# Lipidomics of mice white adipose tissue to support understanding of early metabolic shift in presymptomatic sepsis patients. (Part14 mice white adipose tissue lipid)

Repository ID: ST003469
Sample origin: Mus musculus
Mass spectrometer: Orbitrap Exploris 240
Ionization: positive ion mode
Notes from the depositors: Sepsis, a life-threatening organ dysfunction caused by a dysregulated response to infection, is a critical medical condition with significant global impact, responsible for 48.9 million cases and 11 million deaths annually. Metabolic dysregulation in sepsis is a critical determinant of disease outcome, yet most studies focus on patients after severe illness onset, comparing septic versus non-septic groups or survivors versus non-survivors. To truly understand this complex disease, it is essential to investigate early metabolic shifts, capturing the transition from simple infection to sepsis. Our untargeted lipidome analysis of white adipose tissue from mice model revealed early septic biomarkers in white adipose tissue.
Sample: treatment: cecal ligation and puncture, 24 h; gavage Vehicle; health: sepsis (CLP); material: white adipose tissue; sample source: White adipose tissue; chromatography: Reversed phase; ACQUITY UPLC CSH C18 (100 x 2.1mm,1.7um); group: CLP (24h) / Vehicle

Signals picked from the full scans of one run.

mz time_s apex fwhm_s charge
1002.942 1040 2.5e7 9 1
977.929 1040 1.1e7 6 1
920.862 1041 6.9e7 5 1
942.885 1041 4.3e7 5 1
864.838 1042 4.7e7 4 1
972.893 1042 1.2e8 7 1
916.869 1042 8.0e7 5 1
890.853 1042 6.2e7 6 1
1028.958 1043 2.1e7 9 1
872.842 1044 3.2e7 6 1
846.827 1044 3.0e7 5 1
998.907 1044 2.7e7 9 1
1183.056 1046 2.1e7 7 1
1012.926 1047 6.4e7 8 1
1157.041 1047 2.9e7 7 1
1131.026 1047 1.7e7 6 1
1068.989 1048 1.0e7 9 1
960.895 1048 3.4e8 6 1
934.880 1048 1.7e8 5 1
990.941 1048 3.6e7 5 1
1016.958 1049 6.2e7 7 1
1038.943 1049 1.4e7 4 1
965.851 1049 1.0e7 7 1
986.911 1050 3.6e8 5 1
1042.974 1050 5.7e7 5 1
991.867 1050 1.2e7 7 1
886.859 1052 3.0e7 6 1
860.843 1052 4.9e7 5 1
834.827 1052 4.6e7 4 1
890.894 1052 1.0e7 5 1
916.910 1052 1.0e7 5 1
808.811 1053 1.3e7 4 1
970.917 1054 1.4e7 5 1
974.908 1055 6.2e7 5 1
918.885 1055 4.2e7 5 1
948.891 1055 3.1e7 5 1
944.901 1055 2.5e7 5 1
1030.973 1055 1.2e7 14 1
892.869 1056 3.1e7 4 1
1000.924 1057 4.5e7 6 1
848.843 1057 1.6e7 6 1
874.858 1057 1.3e7 6 1
1040.958 1061 2.7e7 5 1
988.927 1062 1.6e8 5 1
962.911 1062 8.8e7 4 1
1044.989 1062 2.9e7 5 1
1018.973 1062 1.8e7 5 1
993.882 1062 9.9e6 6 1
1014.942 1062 8.3e7 6 1
1066.974 1062 1.9e7 5 1
1071.005 1062 1.4e7 6 1
888.874 1064 1.3e7 5 1
862.859 1065 1.6e7 6 1
946.917 1067 1.1e7 5 1
1028.954 1067 1.0e7 6 1
1002.938 1068 1.9e7 5 1
976.922 1068 1.2e7 5 1
1068.989 1073 3.6e7 5 1
1042.974 1073 2.9e7 5 1
1016.958 1074 3.7e7 5 1
990.942 1074 2.5e7 5 1
1073.020 1074 9.4e6 5 1
1095.005 1075 4.6e7 4 1
1151.067 1075 1.1e7 5 1
1083.005 1079 1.3e7 5 1
900.800 1080 2.5e8 3 1
874.785 1080 2.3e8 3 1
898.785 1080 1.8e8 3 1
902.814 1080 1.6e8 3 1
872.771 1080 1.4e8 3 1
876.799 1080 1.3e8 3 1
896.771 1080 6.5e7 3 1
848.771 1080 5.8e7 3 1
930.847 1080 5.0e7 3 1
928.833 1080 5.0e7 3 1
846.756 1080 3.5e7 3 1
956.863 1080 3.4e7 3 1
870.756 1080 3.1e7 3 1
958.878 1080 2.5e7 3 1
926.817 1080 2.4e7 3 1
954.848 1080 2.3e7 3 1
844.740 1080 9.8e6 3 1
1109.021 1081 1.1e7 4 1
1097.021 1085 7.2e7 5 1
1071.005 1085 4.2e7 5 1
1153.083 1085 1.6e7 5 1
1044.989 1085 1.4e7 6 1
1127.066 1085 1.1e7 6 1
1123.036 1086 5.7e7 4 1
1179.099 1087 1.2e7 4 1
1111.037 1090 1.7e7 5 1
1085.021 1090 1.2e7 5 1
1099.036 1095 6.3e7 5 1
900.801 1095 5.0e7 3 1
874.785 1095 4.6e7 3 1
902.815 1095 3.5e7 3 1
898.785 1095 3.4e7 3 1
876.800 1095 2.8e7 3 1
872.770 1095 2.6e7 3 1
1073.021 1095 2.2e7 5 1
